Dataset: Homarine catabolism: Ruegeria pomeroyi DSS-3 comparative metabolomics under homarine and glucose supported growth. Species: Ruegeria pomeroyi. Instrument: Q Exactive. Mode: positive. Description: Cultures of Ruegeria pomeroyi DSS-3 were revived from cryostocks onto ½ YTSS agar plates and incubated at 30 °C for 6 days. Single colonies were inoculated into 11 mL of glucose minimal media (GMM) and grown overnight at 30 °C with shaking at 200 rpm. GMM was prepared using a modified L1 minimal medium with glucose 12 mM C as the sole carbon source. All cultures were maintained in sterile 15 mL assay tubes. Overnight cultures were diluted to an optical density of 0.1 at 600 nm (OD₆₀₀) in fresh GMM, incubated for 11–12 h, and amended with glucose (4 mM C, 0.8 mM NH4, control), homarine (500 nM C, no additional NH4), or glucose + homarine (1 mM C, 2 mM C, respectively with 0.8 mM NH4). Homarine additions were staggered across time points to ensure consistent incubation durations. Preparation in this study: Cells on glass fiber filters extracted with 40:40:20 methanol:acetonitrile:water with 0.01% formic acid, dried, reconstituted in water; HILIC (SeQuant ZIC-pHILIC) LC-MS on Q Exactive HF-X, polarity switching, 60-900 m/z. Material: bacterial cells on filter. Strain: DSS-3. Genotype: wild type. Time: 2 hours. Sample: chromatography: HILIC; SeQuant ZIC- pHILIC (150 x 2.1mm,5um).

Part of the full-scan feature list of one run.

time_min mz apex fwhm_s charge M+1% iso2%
5.21 73.066 1.6e4 37 - - -
5.24 186.222 5.4e4 75 - - -
5.24 330.264 1.5e4 24 - - -
5.27 244.191 1.8e4 106 - - -
5.29 148.095 2.0e4 13 - - -
5.29 330.060 1.8e4 30 - - -
5.30 355.368 1.7e4 32 - - -
5.33 183.102 1.7e4 43 - - -
5.33 225.196 1.6e4 26 - - -
5.37 172.097 2.5e4 94 - - -
5.40 208.133 1.7e4 27 - - -
5.41 140.959 2.9e4 34 - - -
5.43 278.211 2.3e4 132 - - -
5.45 143.083 3.6e4 4 - - -
5.45 210.050 2.8e4 27 - - -
5.45 155.107 1.6e4 7 - - -
5.48 244.064 3.2e4 27 - - -
5.48 209.154 1.6e4 11 - - -
5.49 107.050 2.8e4 23 - - -
5.49 136.076 2.7e4 34 - - -
5.51 141.113 1.5e5 42 - - -
5.51 103.055 1.5e5 34 - - -
5.51 680.480 3.0e4 19 1 42 -
5.51 141.147 1.9e4 18 - - -
5.51 222.113 1.8e4 61 - - -
5.51 105.070 1.7e4 6 - - -
5.52 423.183 1.8e4 109 - - -
5.52 220.170 1.7e4 14 - - -
5.52 317.192 1.7e4 34 - - -
5.56 335.158 1.8e4 19 - - -
5.56 139.112 1.7e4 18 - - -
5.57 334.310 2.1e4 41 - - -
5.57 352.259 2.0e4 65 - - -
5.57 107.086 1.6e4 27 - - -
5.57 104.058 1.6e4 17 - - -
5.59 145.097 1.6e5 4 - - -
5.59 139.098 1.5e5 14 - - -
5.59 102.067 1.3e5 4 - - -
5.59 152.082 1.3e5 8 - - -
5.59 113.071 1.2e5 4 - - -
5.59 127.087 1.2e5 4 - - -
5.59 85.077 1.2e5 4 - - -
5.59 114.067 1.2e5 6 - - -
5.59 117.066 1.1e5 4 - - -
5.59 138.066 1.0e5 4 - - -
5.59 100.051 9.7e4 4 - - -
5.59 115.087 9.6e4 4 - - -
5.59 128.082 8.8e4 8 - - -
5.59 89.072 8.2e4 4 - - -
5.59 153.077 7.2e4 5 - - -
5.59 111.092 6.9e4 5 - - -
5.59 108.056 6.6e4 7 - - -
5.59 232.119 6.6e4 11 - - -
5.59 148.087 6.2e4 6 - - -
5.59 87.092 6.2e4 4 - - -
5.59 126.103 5.6e4 4 - - -
5.59 182.103 5.2e4 6 - - -
5.59 139.087 5.0e4 6 - - -
5.59 130.061 4.9e4 6 - - -
5.59 195.088 4.3e4 7 - - -
5.59 155.082 4.0e4 8 - - -
5.59 137.071 3.8e4 7 - - -
5.59 204.124 3.8e4 6 - - -
5.59 85.040 3.4e4 4 - - -
5.59 151.087 3.1e4 22 - - -
5.59 100.087 3.0e4 6 - - -
5.59 139.062 3.0e4 7 - - -
5.59 262.144 2.4e4 68 - - -
5.59 130.050 2.3e4 9 - - -
5.59 82.066 2.0e4 6 - - -
5.59 244.118 1.9e4 20 - - -
5.59 146.118 1.7e4 26 - - -
5.59 144.102 1.6e4 53 - - -
5.60 131.049 2.0e4 24 - - -
5.62 98.091 5.3e4 5 - - -
5.62 278.903 2.5e4 39 - - -
5.62 209.092 2.4e4 23 - - -
5.62 224.164 2.4e4 173 - - -
5.62 371.327 1.9e4 68 - - -
5.62 365.316 1.7e4 24 - - -
5.63 98.985 4.0e4 25 - - -
5.63 110.060 3.6e4 34 - - -
5.63 133.064 2.5e4 33 - - -
5.63 162.009 1.8e4 12 - - -
5.65 173.130 4.2e4 29 - - -
5.65 189.139 2.3e4 110 - - -
5.65 115.123 2.3e4 16 - - -
5.65 151.123 1.8e4 14 - - -
5.65 194.154 1.7e4 8 - - -
5.66 91.055 5.7e4 59 - - -
5.66 277.095 4.2e4 42 - - -
5.66 438.379 2.6e4 8 - - -
5.66 184.170 1.8e4 25 - - -
5.66 157.170 1.7e4 92 - - -
5.68 127.125 4.4e4 33 - - -
5.68 207.113 3.4e4 18 - - -
5.68 165.147 2.7e4 33 - - -
5.70 90.056 6.5e4 33 - - -
5.70 187.144 2.4e4 6 - - -
5.70 332.162 1.9e4 30 - - -
5.71 149.060 3.9e4 31 - - -
5.71 211.169 3.3e4 24 - - -
5.71 311.233 2.6e4 34 - - -
5.73 182.048 3.2e4 46 - - -
5.73 84.058 3.1e4 27 - - -
5.73 383.399 2.9e4 13 - - -
5.73 474.894 2.8e4 64 - - -
5.73 113.108 2.7e4 22 - - -
5.73 123.945 2.5e4 8 - - -
5.73 101.060 2.4e4 13 - - -
5.74 137.107 3.7e4 32 - - -
5.74 114.055 3.4e4 32 - - -
5.74 147.080 3.1e4 17 - - -
5.74 371.327 2.9e4 6 - - -
5.74 302.147 2.4e4 14 - - -
5.76 161.107 1.6e5 420 - - -
5.76 123.081 5.0e4 9 - - -
5.76 192.175 4.3e4 8 - - -
5.76 208.170 4.0e4 77 - - -
5.77 166.072 6.4e4 24 - - -
5.77 170.060 4.3e4 21 - - -
5.77 109.102 3.6e4 17 - - -
5.77 226.800 3.4e4 13 - - -
5.79 445.165 3.3e4 17 - - -
5.80 161.096 8.8e4 14 - - -
5.80 151.131 4.6e4 34 - - -
5.80 329.280 3.9e4 16 - - -
5.80 67.042 3.5e4 71 - - -
5.80 193.095 3.3e4 47 - - -
5.80 62.983 3.2e4 52 - - -
5.82 103.087 8.9e4 6 - - -
5.82 139.098 7.1e4 5 - - -
5.82 69.045 4.6e4 13 - - -
5.82 537.166 3.0e4 57 - - -
5.83 93.045 4.5e4 11 - - -
5.83 100.040 4.0e4 31 - - -
5.83 66.035 3.5e4 54 - - -
5.83 88.113 3.4e4 21 - - -
5.85 125.108 5.0e4 253 - - -
5.85 112.062 4.2e4 6 - - -
5.88 336.326 5.4e4 22 - - -
5.88 113.046 5.2e4 8 - - -
5.88 226.180 4.7e4 73 - - -
5.88 120.067 4.5e4 16 - - -
5.88 234.185 4.5e4 86 - - -
5.88 104.037 3.6e4 33 - - -
5.91 277.199 1.7e5 345 - - -
5.91 128.028 6.7e4 15 - - -
5.91 82.053 4.3e4 252 - - -
5.91 199.181 3.1e4 6 - - -
5.93 125.071 1.1e5 25 - - -
5.93 141.162 6.4e4 6 - - -
5.93 128.954 5.7e4 13 - - -
5.93 277.095 4.5e4 10 - - -
5.93 105.043 3.9e4 12 - - -
5.93 112.112 3.6e4 17 - - -
5.95 74.061 1.2e5 140 - - -
5.95 79.042 3.6e4 6 - - -
5.98 81.045 1.4e5 242 - - -
5.98 175.123 9.2e4 255 - - -
5.98 105.045 7.8e4 164 - - -
5.98 144.081 7.3e4 43 - - -
5.98 226.159 7.1e4 25 - - -
5.99 118.123 6.7e4 26 - - -
5.99 226.801 5.5e4 9 - - -
5.99 119.069 4.9e4 9 - - -
6.01 220.133 1.0e5 390 - - -
6.01 212.144 7.1e4 61 - - -
6.01 320.097 5.2e4 8 - - -
6.02 138.092 1.3e5 17 - - -
6.02 343.295 9.0e4 69 - - -
6.02 290.269 6.8e4 33 - - -
6.04 158.118 1.1e5 29 - - -
6.04 339.264 8.3e4 14 - - -
6.04 196.108 7.4e4 15 - - -
6.05 119.061 1.6e5 23 - - -
6.05 140.639 9.4e4 20 - - -
6.05 141.510 7.9e4 14 - - -
6.05 281.140 6.9e4 9 - - -
6.05 226.799 6.0e4 9 - - -
6.05 384.358 5.6e4 78 - - -
6.07 96.045 9.8e4 28 - - -
6.07 105.045 6.1e4 10 - - -
6.07 156.102 4.6e4 5 - - -
6.07 123.901 4.1e4 6 - - -
6.08 298.115 1.3e5 30 - - -
6.08 241.155 1.3e5 323 - - -
6.08 492.324 1.2e5 237 - - -
6.10 163.056 1.5e5 12 - - -
6.10 141.105 1.2e5 21 - - -
6.10 152.057 1.1e5 30 - - -
6.10 98.088 9.4e4 18 - - -
6.10 94.066 8.3e4 34 - - -
6.10 208.170 3.8e4 18 - - -
6.12 84.064 1.5e5 93 - - -
6.12 141.043 1.3e5 19 - - -
6.12 243.207 4.1e4 12 - - -
6.12 95.086 3.8e4 8 - - -
6.13 96.077 7.6e4 24 - - -
6.13 78.035 7.4e4 20 - - -
6.13 97.051 4.6e4 10 - - -
6.15 161.096 6.2e4 60 - - -
6.15 400.244 3.9e4 15 - - -
6.16 201.137 1.1e5 19 - - -
6.16 250.988 4.7e4 62 - - -
6.16 67.042 3.7e4 13 - - -
6.16 66.035 3.6e4 16 - - -
6.16 186.185 3.5e4 12 - - -
6.16 107.071 3.2e4 14 - - -
6.16 244.264 3.1e4 48 - - -
6.18 141.510 5.1e4 5 - - -
6.18 198.185 4.7e4 9 - - -
6.18 256.263 4.3e4 26 - - -
6.18 141.162 4.0e4 9 - - -
6.18 336.326 3.7e4 32 - - -
6.19 137.107 5.0e4 8 - - -
6.19 198.149 4.9e4 120 - - -
6.21 116.107 1.3e5 19 - - -
6.22 148.112 4.2e4 55 - - -
6.22 179.163 3.7e4 4 - - -
6.22 288.290 3.1e4 7 - - -
6.22 127.050 2.2e4 8 - - -
6.24 228.232 3.1e4 17 - - -
6.24 133.064 2.8e4 10 - - -
6.26 105.045 5.4e4 56 - - -
6.26 171.138 3.2e4 26 - - -
6.26 104.037 3.1e4 36 - - -
6.26 391.961 3.1e4 16 - - -
6.26 186.222 2.9e4 25 - - -
6.26 211.108 2.3e4 9 - - -
6.27 189.073 3.8e4 13 - - -
6.27 198.128 3.5e4 16 - - -
6.27 142.123 2.5e4 60 - - -
6.27 493.327 2.5e4 19 - - -
6.27 193.159 1.9e4 52 - - -
6.27 344.299 1.8e4 9 - - -
6.27 394.353 1.7e4 63 - - -
6.29 226.180 4.4e4 65 - - -
6.29 680.479 2.5e4 6 - - -
6.29 278.202 2.3e4 12 - - -
6.29 475.297 2.0e4 11 - - -
6.29 278.211 1.7e4 29 - - -
6.30 195.027 7.3e4 24 - - -
6.30 405.199 2.4e4 58 - - -
6.30 188.128 2.4e4 55 - - -
6.30 420.332 2.2e4 31 - - -
6.30 438.379 2.0e4 25 - - -
6.30 106.066 1.9e4 40 - - -
6.30 182.118 1.8e4 46 - - -
6.32 150.091 1.8e4 15 - - -
6.32 245.079 1.7e4 23 - - -
6.33 112.062 4.5e4 20 - - -
6.33 134.097 1.9e4 60 - - -
6.33 258.279 1.8e4 45 - - -
6.33 218.212 1.6e4 48 - - -
6.35 69.045 3.5e4 12 - - -
6.35 167.107 1.7e4 13 - - -
6.35 288.253 1.6e4 14 - - -
6.40 335.158 2.1e4 50 - - -
6.40 332.186 1.8e4 53 - - -
6.41 137.082 1.1e5 5 - - -
6.41 140.082 1.0e5 4 - - -
6.41 136.087 8.8e4 4 - - -
6.41 199.169 2.1e4 54 - - -
6.41 153.091 1.7e4 42 - - -
6.41 237.196 1.6e4 35 - - -
6.46 231.072 3.5e4 29 - - -
6.46 133.064 2.8e4 23 - - -
6.50 164.093 1.6e5 7 - - -
6.50 85.077 1.5e5 4 - - -
6.50 102.067 1.5e5 4 - - -
6.50 113.071 1.4e5 4 - - -
6.50 84.056 1.4e5 4 - - -
6.50 128.082 1.3e5 5 - - -
6.50 103.087 1.3e5 4 - - -
6.50 139.098 1.3e5 6 - - -
6.50 152.082 1.2e5 4 - - -
6.50 114.066 1.2e5 4 - - -
6.50 138.066 1.2e5 4 - - -
6.50 156.077 1.1e5 5 - - -
6.50 166.098 1.0e5 6 - - -
6.50 117.066 1.0e5 4 - - -
6.50 89.072 1.0e5 4 - - -
6.50 150.103 9.8e4 5 - - -
6.50 127.087 9.6e4 4 - - -
6.50 126.103 9.5e4 5 - - -
6.50 115.087 9.3e4 4 - - -
6.50 108.056 9.1e4 5 - - -
6.50 99.067 9.1e4 10 - - -
6.50 100.051 8.7e4 4 - - -
6.50 138.103 8.6e4 5 - - -
6.50 153.077 8.1e4 4 - - -
6.50 176.093 7.7e4 4 - - -
6.50 145.097 7.6e4 4 - - -
6.50 111.092 7.4e4 4 - - -
6.50 109.076 6.7e4 8 - - -
6.50 232.119 6.6e4 4 - - -
6.50 139.087 6.3e4 4 - - -
6.50 134.071 6.1e4 10 - - -
6.50 96.056 5.8e4 4 - - -
6.50 142.061 5.4e4 7 - - -
6.50 144.077 5.3e4 7 - - -
6.50 204.124 5.1e4 4 - - -
6.50 233.114 4.6e4 8 - - -
6.50 195.088 4.5e4 8 - - -
6.50 234.135 3.9e4 7 - - -
6.50 127.062 3.8e4 26 - - -
6.50 85.040 3.6e4 4 - - -
6.50 120.056 3.4e4 8 - - -
6.50 130.061 3.4e4 4 - - -
6.50 99.092 3.2e4 7 - - -
6.50 139.050 3.0e4 13 - - -
6.50 156.113 2.9e4 7 - - -
6.50 132.077 2.3e4 8 - - -
6.50 121.076 2.3e4 15 - - -
6.50 262.143 2.3e4 4 - - -
6.50 129.102 2.1e4 16 - - -
6.50 228.123 1.8e4 17 - - -
6.50 82.066 1.7e4 18 - - -
6.50 245.150 1.6e4 9 - - -
6.51 306.181 2.1e4 20 - - -
6.56 110.072 1.6e5 4 - - -
6.56 137.082 1.5e5 3 - - -
6.56 122.072 1.5e5 4 - - -
6.56 124.087 1.3e5 4 - - -
6.56 154.098 8.0e4 3 - - -
6.56 152.082 6.6e4 4 - - -
6.56 156.077 4.6e4 5 - - -
6.56 150.103 4.1e4 4 - - -
6.56 128.082 3.7e4 5 - - -
6.56 139.050 3.6e4 11 - - -
6.56 157.097 2.5e4 10 - - -
6.58 151.123 1.7e4 22 - - -
6.64 84.064 1.2e5 13 - - -
6.64 114.055 2.9e4 45 - - -
6.66 194.067 2.3e4 23 - - -
6.66 102.034 1.6e4 10 - - -
6.69 88.051 8.4e4 17 - - -
6.69 216.049 1.9e4 18 - - -
6.74 175.002 3.6e4 23 - - -
6.74 139.050 3.0e4 8 - - -
6.78 200.054 3.2e4 18 - - -
6.79 141.066 5.2e4 23 - - -
6.81 138.043 2.0e4 16 - - -
6.82 138.091 8.7e4 71 - - -
6.82 315.301 5.6e4 87 1 19 -
6.82 240.109 3.4e4 19 - - -
6.82 149.082 1.6e4 9 - - -
6.84 156.102 4.3e4 96 - - -
6.84 160.031 2.0e4 23 - - -
6.86 330.264 2.1e4 56 - - -
6.91 148.097 2.1e4 30 - - -
6.92 139.050 3.6e4 28 - - -
6.92 158.154 2.8e4 61 - - -
6.92 120.056 2.0e4 24 - - -
6.95 234.149 3.8e4 35 - - -
6.95 142.086 2.1e4 48 - - -
6.95 102.055 1.9e4 60 - - -
6.95 133.064 1.9e4 14 - - -
6.95 240.171 1.6e4 41 - - -
6.97 322.107 1.7e4 26 - - -
6.97 294.118 1.6e4 29 - - -
6.98 89.108 1.9e4 15 - - -
7.00 172.170 1.0e5 32 - - -
7.00 199.181 2.0e4 61 - - -
7.00 151.097 1.9e4 8 - - -
7.00 245.150 1.7e4 25 - - -
7.01 218.936 2.1e4 60 - - -
7.01 247.165 1.6e4 45 - - -
7.03 90.056 4.3e4 69 - - -
7.05 109.102 1.9e4 61 - - -
7.06 183.074 3.3e4 29 - - -
7.06 150.027 2.5e4 47 - - -
7.06 311.233 1.9e4 22 - - -
7.06 106.066 1.6e4 7 - - -
7.08 171.084 5.4e4 105 - - -
7.08 189.123 3.2e4 31 - - -
7.08 94.046 2.0e4 9 - - -
7.08 228.098 1.6e4 16 - - -
7.10 225.207 1.1e5 143 - - -
7.10 130.050 1.0e5 29 - - -
7.10 169.108 2.0e4 13 - - -
7.10 338.870 1.6e4 8 - - -
7.10 610.184 1.6e4 12 - - -
7.11 157.170 5.3e4 61 - - -
7.11 87.137 3.9e4 9 - - -
7.11 133.063 1.8e4 7 - - -
7.11 272.143 1.6e4 23 - - -
7.13 152.101 7.7e4 11 - - -
7.13 159.076 2.5e4 19 - - -
7.13 102.034 2.0e4 12 - - -
7.13 138.055 1.9e4 9 - - -
7.14 199.127 4.6e4 7 - - -
7.14 206.040 2.4e4 18 - - -
7.14 189.073 2.2e4 24 - - -
7.14 202.217 2.0e4 57 - - -
7.14 184.058 1.9e4 13 - - -
7.14 399.891 1.6e4 36 - - -
7.14 276.108 1.5e4 35 - - -
7.16 198.125 9.2e4 22 - - -
